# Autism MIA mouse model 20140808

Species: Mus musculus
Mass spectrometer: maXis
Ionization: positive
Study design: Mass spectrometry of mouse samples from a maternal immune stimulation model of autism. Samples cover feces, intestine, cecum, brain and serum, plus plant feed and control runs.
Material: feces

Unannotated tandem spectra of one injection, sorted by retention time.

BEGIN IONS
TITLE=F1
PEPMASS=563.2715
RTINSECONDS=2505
137.056 36
148.008 34
175.110 36
202.119 33
207.175 37
258.715 34
264.261 34
266.146 34
275.980 35
279.057 36
280.967 38
292.162 33
294.108 34
306.204 36
308.116 99
309.132 66
320.194 45
378.212 47
393.225 33
438.306 33
451.235 36
463.023 36
463.271 33
500.382 36
504.263 49
512.337 40
535.273 41
544.555 34
551.757 40
560.073 35
560.259 38
560.383 57
560.512 36
560.893 39
561.399 100
561.479 80
END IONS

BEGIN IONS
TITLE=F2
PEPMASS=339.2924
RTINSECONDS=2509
109.095 39
110.937 23
158.810 27
168.176 22
170.149 33
175.052 31
177.182 30
207.209 27
247.242 31
277.207 28
285.081 24
286.140 31
291.836 29
304.303 10
304.963 47
310.110 33
321.317 30
324.331 6
335.109 31
337.095 25
337.128 34
337.230 31
337.273 100
337.326 33
337.698 11
339.288 93
END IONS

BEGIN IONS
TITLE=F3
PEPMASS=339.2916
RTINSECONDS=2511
83.947 18
122.103 24
127.039 21
149.125 19
159.121 15
163.152 16
173.056 7
214.031 18
221.208 19
222.022 24
223.197 18
225.210 12
256.255 20
265.255 16
275.313 8
287.737 18
303.984 23
308.183 13
310.187 19
321.323 18
322.393 7
323.226 15
324.328 14
326.182 19
337.033 13
337.231 51
337.273 64
339.291 100
END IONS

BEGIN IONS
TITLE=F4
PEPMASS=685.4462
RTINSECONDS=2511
137.094 49
205.210 41
222.144 40
227.124 52
235.171 41
244.168 47
265.138 44
300.279 46
312.228 44
325.216 100
326.209 70
327.156 39
333.211 42
333.250 43
337.220 39
337.249 48
339.235 49
353.222 44
353.279 44
402.187 39
419.240 42
546.463 39
559.984 42
563.466 44
594.385 44
599.028 47
641.401 41
665.668 43
667.362 43
669.482 44
670.494 55
681.477 54
681.510 39
682.620 60
683.447 76
683.500 70
END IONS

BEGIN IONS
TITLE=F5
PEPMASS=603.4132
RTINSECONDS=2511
110.105 18
159.096 21
212.993 18
216.065 36
221.131 20
230.076 18
256.163 23
257.230 23
260.082 20
262.048 24
267.133 21
268.109 22
275.214 25
307.158 19
310.127 38
321.132 19
326.216 32
332.058 19
359.171 21
393.398 20
404.271 20
427.340 19
433.242 18
476.243 19
535.273 20
539.254 18
566.401 22
599.914 31
600.395 32
600.414 23
600.425 25
600.492 25
601.391 25
601.463 43
601.580 32
603.408 100
END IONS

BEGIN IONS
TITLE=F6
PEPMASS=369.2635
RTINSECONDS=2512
136.843 55
137.134 68
148.071 45
161.130 59
224.271 20
225.186 47
242.129 43
243.210 44
248.090 61
271.234 32
291.222 67
291.327 72
313.749 48
315.120 52
316.130 64
333.125 47
340.269 41
349.040 33
354.327 36
363.784 35
365.443 63
367.030 39
367.154 100
367.247 37
367.309 61
367.343 23
END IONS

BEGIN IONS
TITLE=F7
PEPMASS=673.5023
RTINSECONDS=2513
98.986 29
123.039 24
161.130 23
188.105 22
209.140 26
232.141 27
254.149 26
257.227 23
273.176 24
279.151 23
292.298 23
293.207 24
322.166 23
322.191 25
339.287 24
370.184 27
375.216 24
389.183 22
393.256 34
395.307 23
417.275 25
431.370 25
433.375 24
485.396 24
527.308 23
572.457 24
585.249 27
640.446 25
642.411 37
642.921 24
669.606 22
670.492 46
670.502 26
671.458 71
671.472 54
671.511 100
END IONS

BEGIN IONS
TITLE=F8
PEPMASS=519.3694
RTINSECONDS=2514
111.115 25
118.122 20
204.144 18
215.173 18
228.090 27
232.123 18
235.134 21
280.258 19
281.191 20
302.171 20
324.085 18
338.294 21
356.250 18
381.342 18
382.364 20
383.173 17
390.348 18
393.344 20
423.354 17
425.353 19
444.309 19
446.248 19
492.060 20
500.307 19
501.303 23
501.375 17
502.328 19
503.425 22
505.367 19
506.669 22
510.328 24
516.125 23
516.375 19
517.368 34
517.531 28
519.366 100
END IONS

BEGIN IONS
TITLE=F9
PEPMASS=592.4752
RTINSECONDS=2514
128.106 21
130.158 24
131.062 27
132.097 22
149.135 28
151.079 24
159.084 23
187.135 27
202.115 28
211.088 22
215.071 23
232.138 22
236.160 22
249.049 22
294.120 33
295.111 24
319.235 21
343.294 25
350.173 24
385.328 26
387.196 22
400.323 24
426.174 24
451.235 21
463.250 24
574.441 29
576.445 100
576.536 23
577.444 29
589.392 28
589.429 62
590.046 22
590.389 44
590.466 55
590.543 24
592.474 59
END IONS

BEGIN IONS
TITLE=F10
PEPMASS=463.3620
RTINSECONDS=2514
137.131 57
164.144 78
165.088 93
166.125 78
177.096 82
191.174 64
192.030 67
238.114 72
240.137 54
249.187 72
257.102 73
281.734 75
301.021 63
313.181 84
325.023 60
338.243 66
354.203 78
380.212 63
382.266 69
395.354 58
397.349 60
410.387 64
417.203 55
425.334 63
426.342 60
443.203 64
443.335 75
444.328 55
444.365 98
445.365 55
460.392 58
460.460 63
460.810 66
461.160 64
461.352 100
461.792 58
END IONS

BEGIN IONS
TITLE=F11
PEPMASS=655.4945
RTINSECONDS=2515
117.091 22
202.128 28
212.161 25
232.125 25
248.117 25
258.203 26
261.144 23
277.110 23
295.170 22
309.140 23
319.204 23
352.207 26
353.297 25
354.288 21
360.177 23
373.235 22
378.263 26
394.250 21
412.205 25
508.343 28
510.457 25
587.476 22
596.159 22
611.516 23
615.397 22
621.385 22
641.444 23
649.087 26
652.438 32
652.510 38
652.581 37
653.404 22
653.478 56
653.559 34
653.624 26
655.492 100
END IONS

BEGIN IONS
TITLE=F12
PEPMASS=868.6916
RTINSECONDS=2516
151.144 20
163.116 22
165.080 23
177.060 21
184.077 73
193.089 21
268.160 21
273.057 24
287.183 33
294.204 23
294.931 21
338.224 24
344.255 20
356.316 21
358.244 21
376.228 21
408.314 22
427.232 24
437.253 20
440.314 25
449.841 20
482.441 21
511.194 23
513.241 21
521.128 29
574.192 22
684.373 20
714.434 20
797.627 20
809.668 23
824.160 22
837.537 20
865.480 21
865.612 22
866.594 29
868.683 100
END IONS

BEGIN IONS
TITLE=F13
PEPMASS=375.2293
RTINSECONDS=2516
113.045 12
121.066 15
138.089 18
139.087 23
141.075 18
155.947 11
156.135 14
158.112 21
181.104 16
205.147 12
215.175 19
219.098 17
221.202 16
244.174 11
253.040 16
267.116 18
269.847 14
271.908 14
288.198 17
290.251 12
303.163 14
315.227 52
316.221 18
317.240 13
328.221 11
339.271 14
345.204 13
369.861 15
372.251 12
373.230 32
373.270 13
373.364 23
375.228 100
END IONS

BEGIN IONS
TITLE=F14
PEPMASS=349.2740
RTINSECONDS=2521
124.062 10
136.057 8
148.155 15
180.965 9
183.141 13
193.164 13
220.918 8
244.227 8
248.224 10
274.155 8
283.224 8
286.247 11
303.273 6
313.328 11
329.298 9
331.159 3
331.191 9
331.279 8
332.928 11
333.287 6
345.899 5
347.098 8
347.187 6
347.252 48
347.293 25
349.271 100
END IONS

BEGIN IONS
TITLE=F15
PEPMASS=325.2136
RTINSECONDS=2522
45.060 14
143.057 26
184.117 21
235.158 27
282.034 23
292.158 15
306.238 17
323.136 15
323.258 21
325.210 100
END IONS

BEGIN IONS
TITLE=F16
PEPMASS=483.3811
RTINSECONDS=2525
173.124 5
174.107 5
176.104 5
178.962 6
181.118 5
187.036 18
188.037 8
190.122 5
218.124 5
218.154 9
219.122 5
261.981 6
280.259 5
280.304 5
281.254 7
319.270 9
321.277 5
328.235 16
358.246 8
369.297 6
372.324 5
373.223 5
397.285 5
439.230 5
440.361 5
441.300 6
465.322 6
465.355 7
477.189 5
480.351 11
481.277 11
481.301 10
481.310 7
481.363 32
481.433 8
483.376 100
END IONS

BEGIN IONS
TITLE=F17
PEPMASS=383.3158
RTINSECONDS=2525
109.961 6
148.114 5
157.079 9
164.927 6
174.070 9
181.973 7
184.114 9
187.146 7
189.123 8
199.126 7
215.181 7
227.123 6
229.271 7
231.166 5
235.043 5
242.153 9
255.024 4
285.293 4
293.966 6
301.296 5
350.303 5
351.748 8
352.084 6
367.342 4
368.303 9
377.854 6
378.283 10
381.197 12
381.256 5
381.293 33
381.384 5
381.442 4
383.314 100
END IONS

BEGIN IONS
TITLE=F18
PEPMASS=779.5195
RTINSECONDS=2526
146.979 31
184.070 50
190.131 23
203.104 17
239.244 18
273.232 19
279.279 17
303.146 16
353.269 29
363.306 20
373.081 19
378.353 19
389.276 17
405.251 23
428.359 19
449.327 17
455.205 17
465.332 33
469.235 17
474.232 19
499.399 18
561.104 17
597.535 17
599.526 38
600.522 20
641.619 21
643.526 18
692.921 17
709.398 19
711.515 17
750.620 19
775.598 18
777.418 30
777.489 28
777.622 23
779.510 100
END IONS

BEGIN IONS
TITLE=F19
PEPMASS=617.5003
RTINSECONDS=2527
131.107 24
137.135 21
142.940 22
165.085 23
178.130 23
191.000 22
192.206 20
210.066 19
262.261 22
269.223 19
281.156 19
285.259 21
305.869 24
307.199 21
319.220 20
325.205 20
329.089 24
333.098 22
333.254 22
337.179 20
456.274 22
465.293 19
479.420 19
564.443 19
579.398 19
584.425 21
591.242 18
603.457 22
613.467 21
614.415 31
614.463 20
614.503 21
614.511 23
615.456 100
615.487 25
617.498 45
END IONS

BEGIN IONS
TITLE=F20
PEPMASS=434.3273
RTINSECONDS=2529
122.053 24
123.046 31
152.065 29
157.096 33
159.119 24
167.074 25
186.122 23
196.972 24
211.117 22
218.184 27
245.958 18
259.128 21
265.277 18
292.247 19
298.799 21
305.064 21
310.183 23
325.220 30
333.182 18
337.256 21
337.293 20
365.256 22
369.300 18
395.377 20
396.386 20
400.920 27
414.312 19
416.313 18
416.366 21
417.251 26
417.338 41
419.150 21
431.188 17
432.324 18
432.406 18
434.326 100
END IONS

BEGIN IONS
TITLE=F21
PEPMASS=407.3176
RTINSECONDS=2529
107.047 19
109.104 16
147.124 21
159.116 17
173.061 25
175.160 24
184.079 23
219.211 24
230.151 15
251.086 18
264.264 14
271.254 16
273.186 20
301.210 22
309.123 19
311.259 21
311.284 15
325.181 15
337.227 23
337.271 57
338.064 19
338.266 23
340.294 21
344.259 14
360.329 20
363.317 17
365.234 24
373.868 29
379.332 17
389.335 16
391.346 21
392.263 19
392.295 17
405.302 43
405.344 21
407.315 100
END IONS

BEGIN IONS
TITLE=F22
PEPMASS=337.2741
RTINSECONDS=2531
70.078 2
98.096 2
107.086 2
112.064 2
118.118 2
124.073 2
137.094 2
137.129 2
140.027 2
150.142 2
187.930 2
195.020 2
197.986 2
207.106 2
226.112 2
230.846 2
239.029 2
240.152 2
241.195 2
246.970 3
247.248 3
264.863 2
278.234 2
289.273 2
296.344 2
297.317 2
320.291 2
321.322 2
321.347 2
324.901 2
333.858 2
335.254 36
337.271 100
END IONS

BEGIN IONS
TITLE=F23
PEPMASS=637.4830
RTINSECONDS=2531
107.092 31
133.084 22
133.109 22
147.039 23
174.138 25
208.146 24
242.048 23
254.254 24
271.172 22
285.273 24
303.139 25
311.287 23
325.209 41
337.238 41
337.293 22
353.264 32
356.223 23
359.247 25
381.186 26
385.246 22
424.213 30
429.361 22
435.393 26
465.341 22
495.432 29
544.462 27
618.497 29
621.445 23
633.453 25
634.389 38
634.459 57
634.508 32
634.541 30
635.421 31
635.491 56
637.478 100
END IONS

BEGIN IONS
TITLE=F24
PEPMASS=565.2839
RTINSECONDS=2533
208.046 12
232.131 14
239.152 14
254.215 14
264.274 25
269.965 13
308.134 14
327.271 19
362.821 12
435.239 13
441.284 12
447.222 13
449.146 14
461.245 13
479.233 14
483.518 15
485.202 14
487.663 15
507.259 13
508.241 20
509.317 17
531.388 13
533.253 36
535.226 19
546.526 17
561.133 12
561.641 12
562.028 14
562.362 24
562.422 50
562.778 15
563.253 25
563.328 19
563.382 30
563.427 18
565.281 100
END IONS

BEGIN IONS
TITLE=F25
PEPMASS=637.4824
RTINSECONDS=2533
71.890 25
198.078 25
232.131 28
279.865 35
283.271 28
309.046 24
322.247 28
325.212 75
331.196 30
359.021 36
359.251 24
402.805 23
404.355 23
435.335 29
441.426 24
444.380 26
466.964 24
488.291 29
505.233 23
534.238 25
548.375 23
570.521 24
572.342 23
579.409 23
606.870 25
622.458 24
624.463 26
629.437 25
631.438 50
634.473 32
634.518 24
634.781 25
635.378 25
635.447 71
635.683 24
637.485 100
END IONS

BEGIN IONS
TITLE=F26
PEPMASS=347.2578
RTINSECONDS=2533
94.054 10
121.125 2
158.137 15
162.936 8
203.034 21
239.244 14
304.213 16
314.181 16
327.195 16
342.848 10
345.101 12
345.140 16
345.190 13
347.257 100
END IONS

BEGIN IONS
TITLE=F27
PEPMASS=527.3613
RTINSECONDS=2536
98.986 15
135.122 17
153.055 15
155.012 17
163.183 17
178.120 14
223.144 17
233.141 15
234.153 19
244.129 15
287.194 16
294.263 15
328.236 18
341.083 14
352.275 20
386.160 14
411.762 19
431.312 21
457.354 25
457.359 31
461.245 15
461.386 15
476.307 14
477.298 15
478.324 15
508.295 14
510.379 16
512.328 30
513.347 43
514.311 17
524.337 35
524.371 17
525.277 37
525.346 35
525.415 15
527.356 100
END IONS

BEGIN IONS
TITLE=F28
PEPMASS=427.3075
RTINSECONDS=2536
97.055 28
140.071 24
145.102 24
149.127 20
162.052 26
163.038 24
163.117 24
164.154 22
165.086 19
176.106 20
228.114 18
245.204 21
250.271 27
258.178 25
278.772 30
285.213 18
287.278 21
311.282 21
313.252 27
321.316 19
349.121 17
363.245 35
370.252 19
371.155 25
386.199 24
407.339 19
410.347 19
411.362 19
413.208 23
424.361 18
425.144 24
425.209 19
425.243 23
425.285 55
425.370 20
427.301 100
END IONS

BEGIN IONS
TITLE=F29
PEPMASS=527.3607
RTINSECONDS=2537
174.090 21
176.991 17
194.132 19
216.092 19
218.154 22
219.130 19
232.118 20
241.796 17
242.146 19
251.104 21
266.132 16
266.155 20
283.247 21
290.159 19
325.208 17
337.317 16
354.295 18
365.301 16
377.123 21
400.255 32
414.853 18
438.267 17
443.310 17
449.793 18
455.271 18
457.348 36
458.354 17
475.166 20
487.274 18
512.354 17
513.321 25
514.330 16
524.869 21
525.312 46
525.405 19
527.355 100
END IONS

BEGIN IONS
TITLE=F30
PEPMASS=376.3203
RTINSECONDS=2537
121.077 19
123.116 5
134.099 14
139.107 16
155.088 18
157.143 13
183.109 14
197.057 3
199.162 15
247.244 9
250.018 8
251.183 18
268.769 2
297.285 13
315.230 12
326.055 14
332.039 9
334.664 7
335.177 18
335.239 3
337.277 16
338.267 9
354.175 18
355.723 11
355.798 15
362.202 9
374.182 9
374.232 11
374.279 16
374.352 19
376.315 100
END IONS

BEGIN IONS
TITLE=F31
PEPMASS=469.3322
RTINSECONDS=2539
97.103 52
102.949 54
113.110 54
120.072 47
148.116 54
150.082 65
155.006 49
158.977 46
170.171 45
175.038 58
177.997 44
182.087 58
188.100 54
216.135 49
217.103 40
234.125 49
284.026 49
328.180 43
330.362 62
337.270 56
344.228 52
399.155 46
407.272 45
424.288 44
426.326 54
437.259 48
451.307 42
452.303 88
452.353 47
466.312 83
466.336 58
467.094 51
467.329 100
467.341 58
467.388 42
467.798 54
END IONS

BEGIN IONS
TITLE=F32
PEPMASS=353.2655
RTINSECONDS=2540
97.906 24
108.084 21
110.105 10
165.164 16
177.160 15
185.807 11
204.177 21
222.888 19
264.263 26
290.237 18
297.261 14
316.309 21
319.305 22
322.271 10
334.282 20
337.317 30
351.178 27
351.226 100
351.301 11
END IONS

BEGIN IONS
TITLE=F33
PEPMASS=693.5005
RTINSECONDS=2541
175.133 16
184.062 20
208.128 16
212.210 15
218.146 15
258.241 16
317.371 13
325.223 16
327.205 19
335.248 15
337.271 25
338.270 17
342.218 14
353.274 14
357.221 16
361.257 19
363.327 16
377.340 22
379.286 14
380.316 15
390.260 14
396.286 22
403.311 16
439.238 15
456.286 16
478.344 16
481.345 14
517.448 15
550.494 13
664.440 14
673.126 15
673.482 15
690.539 24
691.464 100
691.540 40
693.498 69
END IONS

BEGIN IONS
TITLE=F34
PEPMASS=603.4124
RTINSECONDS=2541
150.059 13
165.093 15
183.117 13
195.998 15
197.116 17
203.158 17
211.004 13
215.776 12
216.066 13
228.134 12
250.164 12
287.191 17
293.056 16
302.287 12
303.149 12
323.336 12
325.198 14
330.180 12
335.252 22
336.219 14
337.268 14
371.154 13
399.856 17
419.373 12
475.804 16
525.335 14
582.436 13
592.228 13
599.903 12
600.391 14
600.523 17
601.372 31
601.465 28
601.479 26
601.542 14
603.414 100
END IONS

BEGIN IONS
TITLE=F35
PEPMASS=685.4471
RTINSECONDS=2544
93.069 14
124.040 14
132.990 13
145.100 18
165.047 16
191.185 13
203.079 15
265.267 14
277.216 14
279.249 16
314.128 18
331.221 20
335.221 14
335.252 24
338.264 13
344.041 14
377.313 17
378.310 13
385.179 13
405.235 13
408.254 16
413.320 16
422.830 17
483.315 14
575.342 15
617.488 15
626.437 13
640.454 13
665.667 14
670.414 15
681.515 13
682.473 17
683.422 17
683.627 14
683.864 18
685.453 100
END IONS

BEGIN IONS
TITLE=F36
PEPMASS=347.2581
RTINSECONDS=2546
123.081 20
123.116 27
132.068 21
147.116 25
149.018 22
150.974 30
286.217 16
300.121 11
304.196 19
305.247 27
317.223 19
345.112 19
345.216 17
345.315 16
345.711 16
347.256 100
END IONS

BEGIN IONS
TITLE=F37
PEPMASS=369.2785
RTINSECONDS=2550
105.914 23
110.013 27
163.178 18
179.146 15
182.046 21
218.044 24
231.054 23
237.017 35
247.233 28
267.117 21
270.266 6
298.374 10
314.185 20
321.128 12
324.321 10
328.103 27
342.171 11
350.170 40
351.305 7
364.152 11
367.237 20
367.298 27
369.275 100
END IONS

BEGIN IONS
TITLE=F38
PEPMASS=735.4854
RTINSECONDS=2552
149.093 5
164.004 7
183.952 6
184.074 13
185.074 6
247.248 6
271.243 6
289.179 5
289.859 6
319.270 6
353.799 5
355.165 6
361.270 7
375.292 5
377.319 6
379.282 100
380.286 32
381.298 8
382.367 5
398.288 6
417.369 5
428.249 7
598.420 8
630.275 6
667.518 6
689.492 5
694.199 6
700.332 7
731.543 7
731.589 10
732.471 5
732.514 5
732.584 7
733.463 9
733.532 18
735.492 59
END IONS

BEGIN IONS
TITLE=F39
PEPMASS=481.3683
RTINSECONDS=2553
83.987 7
115.030 9
116.052 7
162.087 8
172.115 7
192.027 8
201.103 8
246.145 7
254.097 13
308.298 14
310.291 8
329.880 7
353.248 8
355.281 9
379.276 7
380.273 7
383.292 15
384.299 13
388.115 7
395.400 9
405.839 7
412.225 8
415.189 8
417.274 7
437.065 9
439.138 11
440.124 8
446.221 8
449.414 8
455.416 8
465.254 8
470.290 7
479.267 8
479.315 32
479.350 37
481.363 100
END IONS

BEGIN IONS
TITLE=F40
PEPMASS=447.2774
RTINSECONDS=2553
90.980 7
94.042 6
138.096 5
144.079 5
155.014 9
162.051 8
200.120 6
201.097 5
212.219 5
222.090 7
235.121 7
250.922 5
267.148 7
305.209 6
312.111 6
327.222 7
329.226 7
362.316 5
376.220 7
377.823 7
379.130 5
379.282 100
379.340 10
380.284 46
381.294 5
384.410 5
401.264 5
406.163 5
426.237 6
431.356 6
444.266 8
444.324 11
444.379 6
445.291 11
445.326 10
445.465 5
END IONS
